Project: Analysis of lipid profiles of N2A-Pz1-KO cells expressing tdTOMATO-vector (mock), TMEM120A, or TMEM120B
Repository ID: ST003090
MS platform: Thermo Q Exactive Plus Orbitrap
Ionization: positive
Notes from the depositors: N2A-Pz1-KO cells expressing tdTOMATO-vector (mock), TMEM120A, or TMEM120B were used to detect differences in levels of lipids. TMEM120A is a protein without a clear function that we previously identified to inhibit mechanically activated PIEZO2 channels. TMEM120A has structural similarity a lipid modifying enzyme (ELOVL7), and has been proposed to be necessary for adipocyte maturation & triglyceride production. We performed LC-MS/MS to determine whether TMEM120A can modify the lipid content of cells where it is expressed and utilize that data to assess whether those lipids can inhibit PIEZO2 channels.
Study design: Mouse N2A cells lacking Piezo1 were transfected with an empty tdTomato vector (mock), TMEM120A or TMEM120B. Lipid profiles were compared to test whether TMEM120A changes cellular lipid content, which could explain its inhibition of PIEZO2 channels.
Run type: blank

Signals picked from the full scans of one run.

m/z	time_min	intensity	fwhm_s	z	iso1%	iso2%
387.1925	7.69	8.9e5	11	1	20	2
409.1745	7.69	3.0e5	11	1	21	-
474.2975	7.69	2.5e5	11	1	28	-
484.2536	7.73	3.3e5	18	1	25	-
320.2427	7.74	1.1e5	34	-	-	-
554.3319	7.74	8.5e4	17	-	-	-
410.2401	7.75	1.1e5	23	-	-	-
568.3474	7.75	7.7e4	17	-	-	-
382.3157	7.76	3.6e5	42	1	21	-
366.2845	7.76	7.2e4	38	-	-	-
378.3208	7.76	5.9e4	37	-	-	-
304.2842	7.77	9.5e5	19	1	20	-
305.2318	7.77	1.3e5	29	-	-	-
332.2790	7.77	7.8e4	32	-	-	-
302.3049	7.80	1.1e5	15	-	-	-
441.3714	7.81	1.1e5	15	1	29	-
456.2866	7.82	6.8e4	11	-	-	-
455.3869	7.82	2.5e5	13	-	-	-
469.4027	7.82	1.6e5	15	1	33	-
369.1820	7.82	7.4e4	9	1	26	-
311.1258	7.83	1.3e5	18	1	16	-
330.1694	7.84	9.4e4	24	-	-	-
386.2085	7.84	6.0e4	11	1	31	-
470.3024	7.85	8.1e4	11	-	-	-
327.2135	7.86	1.2e5	30	1	20	-
415.1856	7.86	6.2e4	21	-	-	-
310.2007	7.87	2.2e5	27	-	-	-
308.0968	7.88	9.3e4	24	-	-	-
328.0808	7.89	1.3e5	20	-	-	-
372.2162	7.89	6.0e4	27	-	-	-
322.2582	7.90	2.6e5	39	-	-	-
316.3204	7.93	1.5e6	32	-	-	-
360.3273	7.93	1.2e5	31	-	-	-
327.0774	7.94	6.3e5	22	-	-	-
429.2014	7.94	6.7e4	20	-	-	-
414.1822	7.95	2.4e5	21	-	-	-
317.3237	7.95	3.0e5	32	-	-	-
307.0935	7.96	4.5e5	27	-	-	-
437.3730	7.96	8.7e4	16	1	36	-
428.1981	7.97	2.2e5	21	-	-	-
453.8726	7.99	1.7e5	23	-	-	-
450.9143	7.99	1.4e5	20	-	-	-
490.9199	7.99	6.4e4	20	-	-	-
302.1382	8.00	5.0e5	25	1	20	-
479.9394	8.00	1.3e5	23	-	-	-
446.9203	8.00	7.3e4	20	-	-	-
466.8463	8.00	6.7e4	20	-	-	-
477.9424	8.01	2.9e5	22	-	-	-
448.9173	8.01	1.5e5	22	-	-	-
349.0593	8.01	6.4e4	17	-	-	-
430.8875	8.02	3.0e6	23	1	10	-
331.1873	8.02	1.0e5	22	-	-	-
453.9050	8.02	1.3e5	20	-	-	-
657.9931	8.04	7.4e4	113	-	-	-
457.8667	8.04	6.4e4	22	-	-	-
450.2548	8.05	1.0e5	17	-	-	-
436.2392	8.05	9.2e4	20	-	-	-
428.8906	8.06	1.5e6	23	1	10	-
454.8663	8.06	1.4e6	22	1	11	40
450.8723	8.06	8.2e5	23	1	12	-
475.9453	8.06	3.3e5	23	-	-	-
440.3574	8.06	1.4e5	22	-	-	-
432.8845	8.07	2.3e6	23	1	10	43
449.9110	8.07	1.2e6	22	-	-	-
436.8786	8.07	2.5e5	22	-	-	-
458.8604	8.07	1.5e5	22	-	-	-
447.9140	8.08	1.4e6	23	-	-	-
445.9169	8.08	7.7e5	22	-	-	-
451.9080	8.08	5.3e5	22	-	-	-
349.1344	8.08	6.6e4	22	-	-	-
461.9295	8.08	7.9e4	22	-	-	-
473.9483	8.09	1.8e5	22	-	-	-
374.1953	8.09	1.7e5	21	1	28	-
468.8434	8.09	1.1e5	23	-	-	-
452.8693	8.10	1.6e6	23	-	-	-
381.1091	8.10	1.6e5	16	-	-	-
470.8405	8.10	1.2e5	20	-	-	-
344.1566	8.11	2.3e6	20	-	-	-
366.1385	8.11	1.1e6	20	-	-	-
389.2143	8.11	3.9e5	20	1	14	-
707.2813	8.11	2.2e5	14	1	51	-
435.8849	8.11	1.1e5	23	-	-	-
338.2894	8.11	9.1e4	25	-	-	-
410.3106	8.11	5.9e4	19	-	-	-
361.1831	8.12	1.6e6	20	-	-	-
332.3305	8.14	3.2e5	15	1	28	-
343.1533	8.15	1.1e7	21	-	-	-
360.1798	8.15	7.2e6	20	-	-	-
444.2736	8.15	4.4e6	21	-	-	-
416.2424	8.15	8.6e5	21	1	26	4
345.1600	8.15	2.6e5	19	1	10	-
446.2802	8.15	2.1e5	19	-	-	-
367.1420	8.15	1.4e5	18	-	-	-
430.2581	8.16	7.2e6	20	1	28	4
365.1351	8.16	4.9e6	20	-	-	-
388.2110	8.16	1.6e6	20	-	-	-
362.1867	8.16	1.6e5	19	-	-	-
401.2064	8.16	9.0e4	20	-	-	-
318.2996	8.17	1.1e5	17	1	20	-
445.2770	8.19	1.3e6	21	-	-	-
515.4233	8.19	6.0e4	11	-	-	-
752.5139	8.20	7.2e4	12	-	-	-
380.3362	8.20	6.6e4	12	-	-	-
335.1646	8.21	9.7e4	15	-	-	-
350.1721	8.21	2.0e5	9	1	23	31
708.4879	8.21	8.2e4	11	-	-	-
330.2091	8.26	1.8e5	15	-	-	-
335.2785	8.27	3.9e5	21	-	-	-
357.1464	8.27	1.1e5	17	-	-	-
664.4618	8.27	1.2e5	9	-	-	-
501.4076	8.27	6.2e4	13	-	-	-
436.3988	8.29	1.2e5	13	1	26	-
352.3050	8.30	1.1e6	21	1	21	2
301.1767	8.30	3.4e5	16	1	22	-
422.3832	8.31	1.6e5	14	1	31	-
620.4356	8.31	1.6e5	11	1	32	-
317.1506	8.31	6.2e4	16	-	-	-
484.3835	8.33	7.5e4	8	1	38	-
364.3412	8.34	9.4e4	12	-	-	-
392.3725	8.34	2.3e5	17	-	-	-
357.2604	8.34	1.8e5	20	1	27	-
341.0931	8.34	7.1e4	16	-	-	-
378.3567	8.35	5.4e5	18	1	27	-
336.2818	8.35	8.1e4	22	-	-	-
336.3101	8.36	2.0e5	17	-	-	-
315.1948	8.36	1.7e5	13	-	-	-
727.3556	8.36	5.9e4	12	-	-	-
309.2821	8.37	5.3e5	20	-	-	-
576.4094	8.37	2.1e5	10	1	32	-
414.2629	8.37	6.0e4	10	-	-	-
313.2341	8.38	6.9e5	19	1	19	-
326.3774	8.39	1.3e5	10	1	20	-
393.3758	8.40	6.9e4	17	-	-	-
352.2860	8.40	6.3e4	20	-	-	-
516.2075	8.40	6.2e4	7	-	-	-
308.2788	8.40	2.7e6	19	-	-	-
368.2914	8.41	3.0e5	14	1	26	-
544.3583	8.41	1.5e5	10	1	39	-
412.3413	8.41	7.0e4	11	-	-	-
398.3255	8.41	6.5e4	6	-	-	-
474.2799	8.42	3.6e5	11	1	25	-
726.3526	8.42	2.0e5	12	-	-	-
476.3572	8.42	9.5e4	14	-	-	-
302.2683	8.43	6.7e5	21	1	19	-
673.4483	8.43	1.5e5	9	-	-	-
558.3740	8.43	1.2e5	10	-	-	-
474.3054	8.43	7.7e4	5	-	-	-
361.0046	8.43	5.9e4	14	-	-	-
355.2239	8.44	8.4e4	10	-	-	-
629.4222	8.45	3.3e5	12	1	31	-
421.2315	8.45	3.0e5	13	1	28	-
354.2763	8.45	2.2e5	16	1	25	-
419.2742	8.45	2.2e5	13	-	-	-
335.1245	8.45	9.5e4	6	-	-	-
399.2497	8.46	7.1e6	13	1	19	-
500.3701	8.46	2.9e6	15	1	29	-
399.1771	8.46	9.3e5	15	1	20	9
396.3310	8.46	2.1e5	12	1	28	-
444.3074	8.46	1.6e5	7	-	-	-
446.3106	8.46	9.0e4	14	-	-	-
621.3231	8.46	7.5e4	11	-	-	-
361.2213	8.46	9.1e7	15	1	20	2
378.2479	8.46	6.3e7	15	1	21	2
448.3260	8.46	2.8e7	17	1	25	-
383.2029	8.46	2.7e7	16	1	19	2
462.3415	8.46	1.8e7	17	1	28	4
434.3104	8.46	3.5e6	16	-	-	-
738.4619	8.46	6.7e5	9	1	43	12
420.2945	8.46	6.5e5	15	1	21	-
725.3492	8.46	4.2e5	12	-	-	-
465.2062	8.46	3.7e5	16	1	26	-
313.1427	8.46	3.3e5	16	1	27	-
367.2664	8.46	2.5e5	17	-	-	-
472.3389	8.46	2.2e5	13	-	-	-
532.3835	8.46	2.2e5	9	1	30	-
475.1615	8.46	1.6e5	13	1	26	-
781.4457	8.46	1.2e5	7	1	52	-
328.2474	8.46	1.2e5	5	-	-	-
361.4405	8.46	8.3e4	14	-	-	-
406.2790	8.47	6.5e6	16	1	23	3
486.3544	8.47	2.7e6	13	1	21	-
324.2499	8.47	2.3e5	11	1	30	-
305.1588	8.47	1.5e5	14	-	-	-
371.3260	8.47	6.9e4	10	-	-	-
697.3178	8.47	6.8e4	16	-	-	-
674.4518	8.47	6.1e4	10	-	-	-
743.4172	8.48	5.7e6	11	1	40	10
360.2891	8.48	1.7e5	15	1	25	-
662.3578	8.48	1.5e5	5	-	-	-
465.3501	8.48	1.1e5	15	-	-	-
460.3257	8.48	1.1e5	13	-	-	-
374.3431	8.48	1.0e5	7	-	-	-
435.3137	8.49	8.8e5	17	1	14	-
392.2632	8.49	7.7e5	16	-	-	-
450.3321	8.50	1.0e6	16	1	16	-
401.2553	8.50	1.4e5	12	-	-	-
759.3911	8.50	7.3e4	9	-	-	-
301.1404	8.51	1.0e6	20	-	-	-
330.3359	8.51	6.2e5	13	-	-	-
661.3545	8.51	2.5e5	13	-	-	-
